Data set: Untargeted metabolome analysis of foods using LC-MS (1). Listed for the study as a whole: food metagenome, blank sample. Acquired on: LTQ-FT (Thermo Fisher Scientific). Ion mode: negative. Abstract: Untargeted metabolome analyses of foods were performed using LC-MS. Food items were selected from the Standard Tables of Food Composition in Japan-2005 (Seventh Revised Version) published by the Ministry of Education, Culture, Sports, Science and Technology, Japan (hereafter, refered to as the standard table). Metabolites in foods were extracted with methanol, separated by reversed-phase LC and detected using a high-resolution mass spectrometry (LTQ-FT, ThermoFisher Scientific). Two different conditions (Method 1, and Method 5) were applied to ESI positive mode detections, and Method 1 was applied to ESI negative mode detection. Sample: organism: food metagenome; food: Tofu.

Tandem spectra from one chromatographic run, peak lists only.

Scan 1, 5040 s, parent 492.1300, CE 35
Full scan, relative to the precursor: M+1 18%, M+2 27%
454.212	50
455.311	17
456.244	100

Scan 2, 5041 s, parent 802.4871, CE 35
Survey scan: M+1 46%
279.206	13
293.098	17
295.314	14
311.216	100
325.354	20
456.551	7
472.294	7
490.297	18
508.476	17
524.385	6
672.516	7
758.776	7
766.173	17
784.625	18

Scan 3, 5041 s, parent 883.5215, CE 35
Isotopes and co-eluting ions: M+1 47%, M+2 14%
329.344	100
391.277	15
456.169	5
465.152	27
553.317	18
571.384	6
627.397	21
772.504	13
787.569	5
808.886	5
809.843	4
832.012	8
832.650	24
833.701	47

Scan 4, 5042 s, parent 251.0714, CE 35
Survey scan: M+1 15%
110.108	9
150.839	6
155.204	9
160.810	55
169.109	19
182.213	6
195.187	83
207.057	70
208.002	36
209.080	62
213.839	10
214.932	96
233.122	100
235.002	41

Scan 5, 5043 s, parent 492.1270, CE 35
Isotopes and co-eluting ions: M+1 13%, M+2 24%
454.236	60
455.367	25
456.257	100
457.354	4

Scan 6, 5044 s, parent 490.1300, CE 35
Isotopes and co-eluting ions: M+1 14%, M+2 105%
452.141	3
454.174	100

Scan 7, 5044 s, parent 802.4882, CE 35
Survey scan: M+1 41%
279.335	98
295.344	15
311.242	100
327.273	15
343.322	21
444.056	23
471.302	16
490.499	15
508.331	28
526.364	15
666.541	19
741.543	16
742.579	28
755.806	23

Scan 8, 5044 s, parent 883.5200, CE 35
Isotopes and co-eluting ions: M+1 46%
329.263	100
391.437	17
465.430	80
576.125	9
595.292	6
721.573	11
725.812	12
763.489	7
818.984	8
830.824	19
831.549	9
832.532	24
833.776	50
839.857	13

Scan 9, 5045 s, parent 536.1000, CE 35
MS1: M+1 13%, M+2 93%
243.888	4
369.115	4
372.117	4
404.948	6
419.513	4
439.389	5
440.312	4
446.229	10
482.081	14
498.160	13
499.443	16
500.107	100
517.398	4
518.055	14

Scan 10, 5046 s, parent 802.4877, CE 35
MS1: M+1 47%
293.262	26
311.377	100
343.405	13
457.317	8
471.318	12
472.120	11
508.308	22
526.388	8
656.028	8
672.186	9
701.926	6
740.233	6
758.043	8
763.765	7

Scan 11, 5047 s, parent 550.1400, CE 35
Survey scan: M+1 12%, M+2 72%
201.807	14
219.792	70
270.699	3
454.175	100
475.905	3
492.158	2
503.369	4
511.980	3
514.221	37
532.335	5

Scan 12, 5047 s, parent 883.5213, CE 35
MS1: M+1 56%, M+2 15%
255.233	10
329.321	100
408.966	10
465.337	46
553.443	10
571.343	17
627.313	35
721.538	12
830.597	11
831.419	18
832.532	22
833.666	35
847.091	8
853.348	9

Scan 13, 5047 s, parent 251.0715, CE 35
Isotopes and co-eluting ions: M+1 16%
92.939	7
161.019	12
165.039	7
167.111	5
169.042	8
183.025	7
195.147	40
208.014	12
209.214	26
214.940	100
222.132	25
223.203	54
223.989	18
232.735	30

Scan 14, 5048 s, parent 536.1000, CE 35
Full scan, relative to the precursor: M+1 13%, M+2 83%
200.948	3
243.758	2
245.789	2
279.960	2
287.001	2
313.902	2
335.166	2
399.973	2
446.290	13
482.159	11
491.255	3
498.124	13
500.038	100
519.015	3

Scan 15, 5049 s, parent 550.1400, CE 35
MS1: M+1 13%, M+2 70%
166.941	2
201.815	18
219.899	89
243.882	3
289.322	2
444.301	2
454.204	100
503.473	8
504.179	5
506.315	3
510.861	2
514.139	53
531.619	4
532.293	12

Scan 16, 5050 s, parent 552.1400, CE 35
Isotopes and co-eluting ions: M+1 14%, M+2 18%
201.859	6
203.909	6
219.935	24
221.855	99
454.348	11
455.225	19
456.296	100
508.492	4
514.211	17
515.278	9
516.106	34
533.731	9
534.436	4
535.078	5

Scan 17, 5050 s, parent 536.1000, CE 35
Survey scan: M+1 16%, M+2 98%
177.822	3
312.800	2
370.288	3
378.119	2
434.169	2
439.080	3
446.273	12
448.186	6
482.130	10
491.413	3
497.338	4
498.177	10
500.021	100
519.150	2

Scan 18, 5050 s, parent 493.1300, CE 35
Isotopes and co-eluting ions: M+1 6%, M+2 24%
454.214	37
455.284	50
456.275	98
457.221	100
458.073	7
475.227	3

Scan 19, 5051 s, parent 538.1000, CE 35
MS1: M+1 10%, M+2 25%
365.916	6
394.045	4
446.174	7
448.234	17
449.899	5
478.381	26
484.205	8
492.012	14
493.464	4
499.957	66
501.123	25
502.127	100
520.033	5
521.307	5

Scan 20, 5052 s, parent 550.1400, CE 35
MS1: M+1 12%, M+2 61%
177.891	2
201.786	14
219.816	78
302.042	2
390.987	3
454.149	100
470.273	2
504.062	4
505.180	3
512.159	6
514.109	35
527.891	2
531.305	2
532.259	3

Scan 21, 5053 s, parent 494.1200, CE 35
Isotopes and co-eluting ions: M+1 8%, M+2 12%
426.224	2
433.208	3
448.387	3
449.193	2
450.142	3
451.343	2
455.497	25
456.274	100
457.243	44
458.215	92
459.173	3
475.304	11
476.316	3
479.295	4

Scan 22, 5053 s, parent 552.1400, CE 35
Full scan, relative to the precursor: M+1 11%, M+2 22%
203.910	11
219.911	15
221.229	19
221.935	63
408.301	5
454.290	6
455.278	20
456.287	100
506.145	5
507.458	5
514.153	19
515.445	9
516.189	19
534.125	6

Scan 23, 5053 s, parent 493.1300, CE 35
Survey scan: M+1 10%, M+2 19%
435.274	3
454.173	47
455.268	38
456.297	100
457.299	86
458.292	12
475.332	6
476.488	2

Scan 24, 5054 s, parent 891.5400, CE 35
431.689	2
557.308	3
636.480	2
759.596	13
760.640	44
774.266	4
830.586	47
831.552	100
832.986	6
844.398	13
845.490	54
853.069	2
855.766	2
872.976	3

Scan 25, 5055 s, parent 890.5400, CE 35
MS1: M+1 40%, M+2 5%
741.559	2
759.486	35
785.566	2
829.766	8
830.629	100
844.438	32
854.090	4
854.742	2

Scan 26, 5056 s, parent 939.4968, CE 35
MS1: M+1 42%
755.695	3
791.425	3
809.565	8
833.251	4
833.877	2
851.404	100
893.310	44

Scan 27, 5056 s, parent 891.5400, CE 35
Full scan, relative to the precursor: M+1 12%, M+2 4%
605.609	3
759.607	19
760.510	31
773.573	3
819.227	3
830.564	38
831.608	100
844.786	23
845.624	29
855.847	4

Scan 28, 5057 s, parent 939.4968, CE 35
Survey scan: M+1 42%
341.224	3
645.772	10
714.745	5
760.424	7
791.712	5
810.379	15
833.883	8
834.572	8
851.944	100
852.581	89
882.547	5
893.580	14
894.356	86
923.547	3

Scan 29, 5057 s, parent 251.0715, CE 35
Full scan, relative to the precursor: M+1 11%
108.908	4
140.895	3
180.996	6
183.198	9
192.959	3
195.141	20
205.240	5
205.990	4
207.201	18
214.910	100
221.912	5
223.015	8
233.033	17
235.075	15

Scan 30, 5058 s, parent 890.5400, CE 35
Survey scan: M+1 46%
759.409	29
830.473	100
844.401	20
845.086	3

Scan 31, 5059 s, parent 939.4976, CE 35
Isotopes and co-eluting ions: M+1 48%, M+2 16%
609.389	2
629.695	3
654.034	5
713.409	4
788.056	2
809.403	8
833.276	6
851.452	100
893.354	57
902.914	7
920.903	2

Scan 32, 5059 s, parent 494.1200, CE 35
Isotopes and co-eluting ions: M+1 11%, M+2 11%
455.170	14
456.216	100
457.255	39
458.197	67
476.099	2
477.276	2
479.267	5

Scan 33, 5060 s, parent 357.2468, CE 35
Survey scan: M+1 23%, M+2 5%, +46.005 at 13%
213.158	2
215.208	3
229.141	4
243.268	2
245.241	2
271.270	4
285.214	3
299.265	4
313.255	4
321.231	2
338.757	8
339.386	100
341.342	17

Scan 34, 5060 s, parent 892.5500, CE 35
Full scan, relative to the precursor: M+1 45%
550.286	3
760.342	2
761.441	26
831.887	17
832.605	100
833.447	2
846.516	9
856.307	3
868.867	3

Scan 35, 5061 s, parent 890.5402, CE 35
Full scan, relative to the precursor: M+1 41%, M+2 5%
644.152	2
759.498	25
773.604	2
830.519	100
831.521	3
844.562	36
852.644	3
854.470	5

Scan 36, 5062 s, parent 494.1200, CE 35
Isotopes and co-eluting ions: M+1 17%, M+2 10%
431.258	2
448.163	5
455.366	19
456.250	100
457.197	37
458.208	87
459.257	4
475.478	5
476.327	2
479.216	6

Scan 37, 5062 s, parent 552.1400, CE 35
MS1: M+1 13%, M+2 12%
201.848	6
203.896	19
219.882	33
220.985	8
221.852	72
454.511	22
455.343	32
456.343	100
507.564	9
514.163	20
515.223	14
516.121	32
533.243	7
536.999	4

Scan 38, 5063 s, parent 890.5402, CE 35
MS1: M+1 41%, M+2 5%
748.320	3
759.788	14
760.653	34
785.521	3
830.477	43
831.638	100
845.055	44
845.685	16
850.878	4
853.642	5
854.480	3
855.630	4
863.087	8
872.019	3

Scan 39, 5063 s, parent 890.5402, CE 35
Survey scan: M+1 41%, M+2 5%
579.964	3
660.395	3
760.382	6
761.526	20
775.969	2
831.522	13
832.542	100
833.309	6
837.074	2
846.071	11
846.755	3
856.489	2

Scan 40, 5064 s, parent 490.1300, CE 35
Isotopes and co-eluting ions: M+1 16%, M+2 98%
454.196	100

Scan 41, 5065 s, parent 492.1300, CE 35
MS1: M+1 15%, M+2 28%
454.198	38
455.249	27
456.247	100
473.319	2

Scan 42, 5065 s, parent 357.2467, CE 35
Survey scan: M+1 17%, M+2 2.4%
229.209	2
243.199	4
257.124	5
271.152	4
285.205	4
287.258	2
299.155	2
313.382	4
323.340	13
339.302	100
341.387	10

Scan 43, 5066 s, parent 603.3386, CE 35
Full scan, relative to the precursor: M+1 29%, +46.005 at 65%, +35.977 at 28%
279.317	100
323.092	57
341.383	5
419.399	3
490.449	4
519.827	4
547.114	4
556.899	9
558.160	3
566.190	5
567.622	4
584.932	9
586.142	6
589.565	4

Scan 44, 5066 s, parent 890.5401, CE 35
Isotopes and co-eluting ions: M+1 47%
760.786	4
761.602	17
832.429	100
846.355	9
854.389	3

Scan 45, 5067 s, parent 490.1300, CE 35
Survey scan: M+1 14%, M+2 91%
452.247	2
454.197	100

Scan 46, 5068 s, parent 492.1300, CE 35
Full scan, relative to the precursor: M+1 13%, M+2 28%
454.229	57
455.264	33
456.199	100

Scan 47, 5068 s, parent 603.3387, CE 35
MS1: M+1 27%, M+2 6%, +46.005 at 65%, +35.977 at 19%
202.889	3
233.084	3
279.339	100
323.146	65
341.146	4
491.261	3
543.548	3
556.664	4
557.323	4
565.224	7
567.188	2
585.051	5
585.847	3
593.786	3

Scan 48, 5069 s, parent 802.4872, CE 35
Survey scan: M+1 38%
293.254	15
311.323	100
343.344	38
458.239	9
470.155	8
490.496	16
508.449	27
524.206	9
540.432	13
741.468	11
756.188	16
766.415	22
784.196	11
794.462	10

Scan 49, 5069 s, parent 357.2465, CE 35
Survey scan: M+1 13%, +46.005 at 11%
243.201	3
271.307	4
285.230	5
297.296	2
313.155	3
315.314	3
323.369	12
339.275	100
340.141	2
341.287	10

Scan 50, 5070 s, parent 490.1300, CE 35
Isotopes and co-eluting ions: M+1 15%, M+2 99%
452.227	3
454.191	100

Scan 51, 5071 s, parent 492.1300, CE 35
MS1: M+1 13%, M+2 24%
454.215	48
455.222	28
456.223	100

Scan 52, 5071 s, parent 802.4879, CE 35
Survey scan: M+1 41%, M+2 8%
279.351	28
293.341	10
295.320	12
311.351	100
343.318	20
490.204	8
492.458	5
508.385	21
525.104	6
533.350	10
701.491	6
759.319	6
767.171	7
784.593	6

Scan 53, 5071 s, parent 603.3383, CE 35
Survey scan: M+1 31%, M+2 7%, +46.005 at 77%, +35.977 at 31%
287.145	3
291.247	3
323.165	100
421.349	3
455.398	4
498.950	3
519.322	3
557.269	8
558.959	4
567.438	3
584.659	5
585.603	9
594.195	5
596.169	3

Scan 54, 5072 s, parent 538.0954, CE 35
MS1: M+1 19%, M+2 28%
257.931	7
259.243	6
446.206	13
448.369	7
450.209	7
463.303	6
478.360	18
482.165	10
484.087	9
492.361	6
499.984	54
501.250	22
502.098	100
519.459	5

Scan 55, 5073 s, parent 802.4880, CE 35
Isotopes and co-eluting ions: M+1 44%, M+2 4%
293.086	13
311.261	100
343.388	32
349.228	3
456.285	3
471.190	3
490.510	13
508.326	29
522.217	3
525.461	5
540.577	5
714.791	8
766.118	5
783.549	4

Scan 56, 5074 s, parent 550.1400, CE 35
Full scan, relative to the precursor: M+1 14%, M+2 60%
166.869	2
201.858	14
219.824	84
435.400	3
452.354	2
454.280	100
503.151	3
504.407	4
505.291	3
506.498	3
511.683	4
514.208	44
531.986	7
535.252	3

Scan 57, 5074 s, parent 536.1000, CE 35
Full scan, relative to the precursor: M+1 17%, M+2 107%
202.944	4
279.926	5
440.005	5
446.215	22
448.051	6
462.360	4
482.208	9
497.125	4
498.180	12
499.367	16
500.178	100
516.290	4
518.381	8
519.230	4

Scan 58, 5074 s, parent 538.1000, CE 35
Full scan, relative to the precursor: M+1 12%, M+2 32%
421.342	6
446.362	17
448.322	5
450.203	8
478.459	23
482.103	6
484.294	7
492.218	7
499.320	6
500.082	42
501.086	21
502.160	100
519.461	6
531.948	5

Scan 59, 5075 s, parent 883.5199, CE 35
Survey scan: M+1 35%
329.267	100
391.374	13
465.363	21
495.107	7
553.344	24
571.418	32
627.493	53
703.539	10
721.542	17
831.706	18
832.628	17
833.592	29
840.484	7
851.064	12

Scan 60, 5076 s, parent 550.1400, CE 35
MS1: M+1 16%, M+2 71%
201.911	15
219.805	71
454.204	100
460.348	2
503.960	3
505.152	3
514.206	41
531.471	2
532.103	5
